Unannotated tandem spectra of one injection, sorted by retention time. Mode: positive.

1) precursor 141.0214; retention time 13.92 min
62.982 8.7
66.042 17.7
70.981 16.2
84.960 63.7
92.049 19.8
93.053 80.2
102.092 10.3
105.043 8.7
121.048 100.0
124.076 12.7

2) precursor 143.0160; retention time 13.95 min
60.987 30.7
62.982 41.4
80.993 43.3
84.960 100.0
88.992 33.5
90.989 29.0
99.004 42.3
104.009 86.1
122.020 91.5
124.075 34.3

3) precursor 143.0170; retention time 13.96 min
60.986 30.1
62.982 43.7
70.981 18.4
80.993 55.2
84.960 93.5
88.076 36.2
90.989 20.4
91.055 22.1
104.009 100.0
122.020 93.2

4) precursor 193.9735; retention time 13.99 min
58.960 88.0
66.019 28.2
70.065 28.7
82.014 33.7
84.011 50.5
84.960 67.3
110.009 100.0
123.965 28.5
128.019 75.0
135.043 43.9

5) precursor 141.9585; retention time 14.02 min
60.988 15.1
62.982 22.0
70.980 19.9
84.960 100.0
90.989 20.2
99.004 20.3
102.092 16.1
104.009 27.6
122.020 53.4
124.075 19.7

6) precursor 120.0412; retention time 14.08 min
56.965 3.3
65.039 100.0
66.042 5.3
72.081 8.8
78.985 15.5
79.018 2.8
92.050 91.5
93.053 7.7
96.996 8.5
120.045 21.1

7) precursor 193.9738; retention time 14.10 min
58.961 55.7
68.982 29.8
70.065 22.3
82.014 30.4
96.989 15.7
99.987 16.3
110.009 100.0
112.007 17.0
128.020 33.0
135.044 28.3

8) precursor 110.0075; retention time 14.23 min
55.982 27.4
56.964 27.2
66.019 28.0
68.983 65.7
72.936 37.1
81.938 32.0
90.948 33.1
96.989 38.2
99.948 100.0
105.003 28.8

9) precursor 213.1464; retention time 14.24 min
70.064 9.9
72.044 4.6
84.960 79.7
86.096 5.0
88.952 7.3
169.077 18.2
193.076 59.8
194.081 13.3
211.087 100.0
211.144 7.5

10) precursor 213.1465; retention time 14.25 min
70.065 7.3
84.960 69.7
86.096 6.1
131.930 5.8
169.076 12.0
170.078 4.3
185.072 8.7
193.077 50.3
194.080 5.7
211.087 100.0

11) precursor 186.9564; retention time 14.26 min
70.065 15.2
72.937 12.1
84.960 100.0
86.097 12.3
89.939 10.1
97.969 15.9
101.950 10.1
118.943 24.1
142.123 11.4
144.140 11.8

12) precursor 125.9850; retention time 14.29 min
68.049 2.9
78.034 3.0
80.050 3.6
81.057 3.1
84.960 100.0
96.081 15.8
102.970 3.0
110.975 2.9
124.040 3.5
124.076 13.9

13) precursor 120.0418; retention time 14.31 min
56.965 4.6
65.038 94.1
66.042 5.4
72.081 5.9
78.985 13.1
92.050 100.0
93.053 7.1
94.040 3.0
96.996 13.2
120.045 14.6

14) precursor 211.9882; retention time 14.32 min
70.065 27.5
84.960 91.1
86.097 8.1
98.060 6.9
125.986 8.8
138.128 5.6
169.076 24.3
185.071 5.7
193.076 100.0
194.079 10.8

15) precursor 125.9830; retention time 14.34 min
56.965 7.7
79.054 3.4
80.050 7.9
82.065 4.2
82.982 4.7
84.960 100.0
85.964 3.3
96.081 22.3
110.975 4.5
124.076 22.4

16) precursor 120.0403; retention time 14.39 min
65.039 77.9
66.043 2.5
72.080 10.3
78.985 20.8
92.049 100.0
93.053 9.3
96.995 11.6
120.044 12.4

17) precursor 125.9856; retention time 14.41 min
56.965 6.0
69.070 4.2
78.034 3.8
79.054 3.9
80.050 4.8
82.014 4.9
82.980 4.1
84.960 100.0
96.081 19.0
124.076 19.1

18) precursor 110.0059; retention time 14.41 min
55.980 21.5
56.965 35.7
68.982 52.0
72.937 24.4
82.981 20.6
86.993 36.3
87.994 18.4
90.948 27.2
96.989 13.3
99.948 100.0

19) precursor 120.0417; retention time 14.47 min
65.038 81.4
66.042 5.4
72.080 8.4
78.985 18.0
92.049 100.0
93.053 6.1
96.995 9.3
120.044 9.1

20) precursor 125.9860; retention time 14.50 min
56.965 6.9
78.033 5.0
80.050 11.3
81.056 3.7
82.980 5.9
84.960 100.0
96.081 18.3
102.970 3.4
124.039 3.3
124.076 18.1

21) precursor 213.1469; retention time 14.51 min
70.065 21.0
84.960 69.5
86.097 6.8
97.992 5.1
125.986 6.6
169.077 6.0
193.077 56.2
194.082 6.5
211.087 100.0
211.147 5.9

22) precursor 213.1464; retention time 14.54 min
70.065 8.3
84.960 65.4
86.096 9.7
125.985 6.2
169.076 10.1
183.150 3.9
193.076 55.5
194.080 7.8
211.087 100.0
211.146 4.2

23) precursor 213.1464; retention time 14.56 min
70.066 9.4
84.960 78.9
86.096 4.3
125.986 5.7
169.076 16.8
192.069 4.7
193.076 52.4
194.079 11.8
211.087 100.0
211.145 6.4

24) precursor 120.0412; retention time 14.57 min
56.965 3.4
65.039 88.2
72.080 11.9
78.985 23.2
92.049 100.0
93.054 5.2
96.995 11.3
99.948 3.1
110.060 2.8
120.045 10.5

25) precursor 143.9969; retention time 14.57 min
60.986 45.8
80.993 35.6
84.959 100.0
90.988 29.2
99.004 30.0
104.009 95.8
106.004 33.9
122.019 93.6
124.016 39.6
142.086 31.4

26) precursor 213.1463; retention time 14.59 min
70.065 11.3
70.980 4.4
84.960 59.5
88.953 5.4
125.987 6.3
169.076 13.2
193.077 44.9
194.080 13.4
211.087 100.0
211.143 4.8

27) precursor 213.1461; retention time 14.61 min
70.065 12.3
84.960 73.8
86.096 5.6
125.987 6.1
169.076 12.0
193.077 50.1
194.080 9.4
211.087 100.0
211.145 7.1
213.147 6.0

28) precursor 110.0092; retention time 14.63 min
55.934 17.3
55.980 19.2
56.965 37.2
68.982 44.2
72.937 23.1
86.993 37.2
88.990 19.4
90.947 17.7
96.988 19.6
99.948 100.0

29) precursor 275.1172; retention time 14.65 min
58.961 12.5
84.960 12.9
99.987 100.0
188.969 17.2
193.974 19.0
211.986 17.7
213.923 23.2
219.175 16.2
229.995 14.8
234.952 39.7

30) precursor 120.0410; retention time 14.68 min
65.039 86.8
66.041 5.2
72.081 7.8
72.937 2.5
78.985 22.4
92.050 100.0
93.052 8.1
96.996 6.2
120.044 11.4

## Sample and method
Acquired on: maXis
Study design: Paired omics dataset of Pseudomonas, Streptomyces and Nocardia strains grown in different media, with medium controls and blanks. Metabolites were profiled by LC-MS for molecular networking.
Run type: blank
Project: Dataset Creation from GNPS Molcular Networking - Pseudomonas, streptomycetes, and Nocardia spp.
